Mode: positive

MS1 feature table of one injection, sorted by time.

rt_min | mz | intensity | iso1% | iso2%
7.05 | 579.160 | 7.1e1 | - | -
7.07 | 882.384 | 4.4e1 | - | -
7.09 | 186.978 | 7.9e1 | - | -
7.09 | 164.044 | 4.4e1 | - | -
7.13 | 187.923 | 3.5e1 | - | -
7.15 | 141.982 | 5.0e1 | - | -
7.16 | 141.956 | 5.9e1 | - | -
7.16 | 100.959 | 3.6e1 | - | -
7.17 | 600.290 | 9.6e1 | 47 | 18
7.17 | 581.213 | 5.7e1 | 34 | -
7.19 | 139.987 | 7.5e1 | - | -
7.23 | 142.987 | 3.8e1 | - | -
7.24 | 149.023 | 3.9e1 | - | -
7.26 | 111.519 | 3.6e1 | - | -
7.28 | 114.959 | 4.3e1 | - | -
7.28 | 187.926 | 4.3e1 | - | -
7.31 | 226.179 | 7.2e1 | - | -
7.32 | 262.970 | 5.1e1 | - | -
7.33 | 324.983 | 5.1e1 | - | -
7.33 | 100.960 | 3.6e1 | - | -
7.34 | 322.989 | 1.1e2 | - | -
7.34 | 141.959 | 5.5e1 | - | -
7.34 | 474.115 | 3.7e1 | - | -
7.35 | 435.112 | 1.3e2 | - | -
7.36 | 133.975 | 5.7e1 | - | -
7.41 | 147.934 | 9.5e1 | - | -
7.41 | 154.966 | 7.6e1 | - | -
7.42 | 140.952 | 1.1e2 | - | -
7.42 | 140.994 | 8.4e1 | - | -
7.43 | 177.054 | 6.3e1 | - | -
7.49 | 432.003 | 4.2e1 | - | -
7.50 | 142.990 | 3.9e1 | - | -
7.51 | 140.997 | 5.9e1 | - | -
7.51 | 286.955 | 5.7e1 | - | -
7.51 | 141.957 | 5.6e1 | - | -
7.51 | 390.980 | 4.9e1 | - | -
7.52 | 284.959 | 4.7e1 | - | -
7.52 | 220.083 | 4.1e1 | - | -
7.53 | 147.934 | 9.9e1 | - | -
7.56 | 100.959 | 3.7e1 | - | -
7.58 | 140.992 | 9.0e1 | - | -
7.58 | 847.336 | 4.7e1 | - | -
7.58 | 846.334 | 4.3e1 | - | -
7.59 | 307.068 | 3.7e1 | - | -
7.61 | 149.023 | 4.1e1 | - | -
7.62 | 227.125 | 6.3e1 | - | -
7.63 | 186.976 | 7.0e1 | - | -
7.64 | 100.960 | 3.9e1 | - | -
7.67 | 141.956 | 5.4e1 | - | -
7.69 | 124.962 | 3.7e1 | - | -
7.70 | 182.961 | 6.7e1 | - | -
7.71 | 140.990 | 8.8e1 | - | -
7.71 | 585.282 | 3.8e1 | - | -
7.73 | 186.979 | 6.4e1 | - | -
7.75 | 149.022 | 4.5e1 | - | -
7.78 | 140.993 | 9.0e1 | - | -
7.78 | 562.139 | 4.9e1 | 37 | -
7.79 | 560.117 | 3.5e1 | - | -
7.80 | 410.983 | 4.2e1 | - | -
7.81 | 408.991 | 7.9e1 | - | -
7.81 | 141.960 | 5.3e1 | - | -
7.83 | 178.989 | 4.6e1 | - | -
7.85 | 186.975 | 8.8e1 | - | -
7.86 | 177.054 | 5.4e1 | - | -
7.86 | 182.963 | 6.2e1 | - | -
7.87 | 100.959 | 3.6e1 | - | -
7.91 | 114.961 | 4.0e1 | - | -
7.92 | 158.962 | 8.2e1 | - | -
7.92 | 140.994 | 9.2e1 | - | -
7.95 | 178.988 | 4.8e1 | - | -
7.99 | 182.961 | 6.6e1 | - | -
8.00 | 447.177 | 3.4e1 | - | -
8.01 | 335.058 | 6.4e1 | 24 | -
8.03 | 482.221 | 6.0e1 | - | -
8.06 | 147.932 | 8.8e1 | - | -
8.08 | 133.931 | 3.5e1 | - | -
8.08 | 125.965 | 7.6e1 | - | -
8.11 | 112.015 | 1.5e2 | - | -
8.12 | 111.520 | 4.8e1 | - | -
8.13 | 186.979 | 7.2e1 | - | -
8.14 | 178.989 | 5.3e1 | - | -
8.14 | 114.958 | 4.5e1 | - | -
8.14 | 671.292 | 3.8e1 | - | -
8.19 | 228.195 | 6.0e1 | - | -
8.19 | 443.263 | 4.5e1 | - | -
8.25 | 112.516 | 3.7e1 | - | -
8.26 | 178.990 | 5.2e1 | - | -
8.26 | 100.958 | 3.6e1 | - | -
8.28 | 465.679 | 3.8e1 | - | -
8.29 | 186.979 | 8.0e1 | - | -
8.30 | 187.925 | 3.4e1 | - | -
8.31 | 234.095 | 1.2e2 | 20 | -
8.31 | 114.960 | 3.9e1 | - | -
8.32 | 234.098 | 1.2e2 | 20 | -
8.34 | 158.963 | 6.8e1 | - | -
8.35 | 142.988 | 4.0e1 | - | -
8.36 | 281.171 | 5.8e1 | - | -
8.39 | 119.959 | 3.7e1 | - | -
8.40 | 133.974 | 5.0e1 | - | -
8.40 | 141.985 | 3.8e1 | - | -
